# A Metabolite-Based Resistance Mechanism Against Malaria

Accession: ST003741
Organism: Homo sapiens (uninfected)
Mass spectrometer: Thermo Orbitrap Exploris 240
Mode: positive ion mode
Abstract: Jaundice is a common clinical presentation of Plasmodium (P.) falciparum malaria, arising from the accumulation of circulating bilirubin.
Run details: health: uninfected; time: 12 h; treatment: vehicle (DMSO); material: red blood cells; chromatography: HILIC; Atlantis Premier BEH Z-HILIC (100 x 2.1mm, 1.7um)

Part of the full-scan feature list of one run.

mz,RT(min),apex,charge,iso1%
891.1178,12.09,7.8e4,-,-
161.0933,12.09,7.5e4,-,-
115.0878,12.10,1.8e5,-,-
178.0584,12.10,1.5e5,-,-
258.0016,12.10,1.2e5,-,-
504.1232,12.10,1.2e5,1,18
274.1031,12.10,7.9e4,-,-
261.0135,12.12,8.7e4,-,-
111.0551,12.13,8.0e4,-,-
254.9934,12.15,2.2e5,-,-
494.8109,12.15,1.1e5,-,-
130.0860,12.20,1.5e5,-,-
757.4510,12.20,7.2e4,-,-
797.0004,12.21,1.7e5,-,-
656.8816,12.24,6.6e4,-,-
494.8108,12.26,1.3e5,-,-
303.8832,12.26,7.4e4,-,-
73.7909,12.27,1.1e5,-,-
657.3720,12.27,7.4e4,2,65
796.8945,12.29,1.1e5,-,-
686.0971,12.30,3.4e5,1,21
797.1591,12.30,1.9e5,-,-
73.7910,12.30,1.7e5,-,-
702.0721,12.30,6.8e4,-,-
757.2007,12.32,1.0e5,-,-
263.0522,12.33,9.5e4,-,-
843.4987,12.33,6.8e4,-,-
799.4753,12.33,6.5e4,-,-
797.0530,12.35,2.2e5,-,-
797.3694,12.35,1.3e5,-,-
843.6102,12.35,9.7e4,-,-
797.2108,12.37,1.9e5,-,-
840.9993,12.37,1.2e5,-,-
799.3689,12.37,7.2e4,-,-
303.8832,12.40,9.2e4,-,-
494.8107,12.41,1.1e5,-,-
243.1401,12.43,1.0e5,-,-
797.4219,12.43,6.7e4,-,-
841.1105,12.44,2.7e5,-,-
205.1543,12.44,9.2e4,-,-
757.2510,12.44,9.1e4,-,-
890.9999,12.46,1.6e5,-,-
843.7216,12.46,8.0e4,1,55
274.1030,12.58,6.6e4,-,-
799.3168,12.63,6.8e4,-,-
799.2112,12.77,8.1e4,-,-
243.1573,12.78,1.6e5,2,34
840.9993,12.80,8.2e4,-,-
891.9972,12.83,8.7e4,-,-
759.3000,12.84,9.2e4,-,-
840.3875,12.86,8.5e4,-,-
842.4437,12.86,6.4e4,-,-
891.0589,12.88,1.5e5,-,-
841.0552,12.88,1.3e5,-,-
794.7348,12.89,8.4e4,-,-
799.3169,12.91,7.2e4,-,-
844.4409,12.92,6.4e4,-,-
399.1438,12.94,3.5e5,1,14
890.4697,12.94,1.2e5,-,-
891.1772,12.94,7.6e4,-,-
889.7625,12.94,7.0e4,-,-
757.1000,12.95,8.4e4,-,-
273.2533,12.97,6.6e4,-,-
118.0860,12.98,4.8e5,-,-
796.7895,12.98,6.4e4,-,-
843.7227,13.01,7.5e4,-,-
842.3324,13.03,8.7e4,-,-
846.6649,13.03,7.3e4,-,-
851.9713,13.03,6.6e4,-,-
70.0650,13.04,4.8e5,-,-
841.6673,13.04,1.7e5,-,-
896.4684,13.04,1.6e5,-,-
506.9956,13.04,7.0e4,-,-
798.2611,13.04,6.9e4,-,-
796.8418,13.06,2.3e5,-,-
796.2098,13.06,2.0e5,-,-
896.5265,13.06,1.7e5,-,-
890.4106,13.06,1.7e5,-,-
896.5861,13.06,1.3e5,-,-
799.4749,13.06,1.2e5,-,-
797.4219,13.06,1.2e5,-,-
846.5535,13.06,1.1e5,2,85
757.0497,13.06,1.0e5,-,-
890.3507,13.06,9.9e4,-,-
567.1653,13.06,9.6e4,-,-
759.2509,13.06,8.0e4,-,-
846.6088,13.06,7.6e4,-,-
892.1756,13.06,7.6e4,-,-
896.2920,13.06,7.4e4,-,-
779.6086,13.06,6.9e4,-,-
132.0765,13.06,6.5e4,-,-
349.2300,13.08,3.8e5,1,16
197.1005,13.08,3.2e5,-,-
130.0972,13.08,3.2e5,-,-
180.1353,13.08,3.2e5,-,-
158.0921,13.08,2.4e5,-,-
757.2001,13.08,2.1e5,-,-
757.1503,13.08,2.1e5,-,-
840.3301,13.08,1.4e5,-,-
157.1081,13.08,1.3e5,-,-
447.2068,13.08,1.1e5,-,-
842.3873,13.08,1.0e5,-,-
794.7350,13.08,9.3e4,-,-
759.4013,13.08,9.1e4,-,-
891.2359,13.08,7.2e4,-,-
843.6090,13.08,6.9e4,-,-
469.1887,13.08,6.6e4,-,-
70.0650,13.09,4.5e5,-,-
295.0773,13.09,3.0e5,-,-
129.1132,13.09,3.0e5,-,-
112.0867,13.09,2.0e5,-,-
721.3818,13.09,1.4e5,-,-
355.2502,13.09,1.1e5,-,-
840.2201,13.09,9.9e4,-,-
802.3137,13.09,9.9e4,-,-
213.0745,13.09,9.3e4,-,-
852.1381,13.09,8.6e4,3,84
798.2092,13.09,8.5e4,-,-
182.1358,13.09,7.5e4,-,-
843.0544,13.09,6.5e4,-,-
896.6445,13.11,1.3e5,-,-
375.2232,13.11,1.1e5,-,-
779.4252,13.11,7.4e4,-,-
857.2674,13.11,7.0e4,2,71
797.3693,13.12,2.5e5,-,-
799.3683,13.12,1.2e5,-,-
843.7781,13.12,1.1e5,-,-
838.8304,13.12,1.1e5,-,-
721.1909,13.12,9.1e4,-,-
802.3660,13.12,8.9e4,-,-
796.3669,13.12,8.2e4,-,-
896.8802,13.12,7.4e4,-,-
889.7053,13.12,6.5e4,-,-
194.1172,13.14,4.4e5,-,-
127.0976,13.14,2.9e5,-,-
796.7901,13.14,1.3e5,-,-
857.3674,13.14,1.0e5,-,-
802.2095,13.14,7.5e4,-,-
891.0587,13.15,2.0e5,-,-
846.7756,13.15,1.3e5,-,-
759.2015,13.15,8.8e4,-,-
393.3384,13.15,6.6e4,-,-
799.2102,13.15,6.6e4,-,-
846.7201,13.17,9.2e4,-,-
293.9068,13.17,8.6e4,-,-
273.1382,13.17,6.6e4,-,-
896.7048,13.19,9.3e4,-,-
249.0713,13.20,1.1e5,-,-
218.9838,13.20,1.1e5,-,-
190.9569,13.20,8.9e4,-,-
893.1757,13.20,8.8e4,-,-
759.3514,13.22,1.1e5,-,-
275.9340,13.22,7.7e4,-,-
332.8842,13.23,8.3e4,-,-
371.0357,13.23,6.9e4,-,-
431.0720,13.25,4.4e5,1,12
308.0637,13.26,1.0e5,-,-
373.9108,13.26,8.4e4,-,-
757.6023,13.26,8.3e4,-,-
430.8610,13.28,1.7e5,-,-
188.9573,13.28,9.1e4,-,-
839.0510,13.29,6.8e4,-,-
236.9566,13.31,1.0e5,-,-
857.5677,13.32,7.3e4,-,-
799.1045,13.32,6.6e4,-,-
796.3665,13.34,8.4e4,-,-
796.3148,13.34,6.6e4,-,-
847.1085,13.36,7.6e4,-,-
840.9436,13.36,6.6e4,-,-
89.0973,13.39,3.8e5,-,-
130.0860,13.40,4.0e5,-,-
136.1061,13.40,1.3e5,-,-
896.3498,13.42,1.3e5,-,-
169.0945,13.42,1.2e5,-,-
896.2917,13.42,1.2e5,-,-
843.8341,13.42,7.9e4,-,-
846.7764,13.43,1.2e5,-,-
759.3013,13.43,9.7e4,-,-
842.6664,13.43,7.2e4,-,-
797.8427,13.45,8.0e4,-,-
838.0511,13.48,6.7e4,-,-
896.5861,13.49,1.2e5,-,-
794.8926,13.49,6.6e4,-,-
375.3211,13.51,2.0e5,1,25
425.1960,13.51,8.0e4,-,-
796.1049,13.53,1.0e5,-,-
842.7224,13.53,7.3e4,-,-
205.1179,13.54,1.3e5,-,-
262.1393,13.54,1.1e5,-,-
802.3150,13.54,6.9e4,-,-
846.8875,13.56,1.4e5,-,-
896.7040,13.56,8.4e4,-,-
759.6021,13.56,7.1e4,-,-
891.1177,13.57,1.8e5,-,-
349.2077,13.57,1.0e5,-,-
839.4976,13.57,8.7e4,-,-
891.6463,13.57,6.7e4,-,-
889.9985,13.57,6.7e4,-,-
798.0545,13.59,9.2e4,-,-
756.5510,13.59,7.4e4,-,-
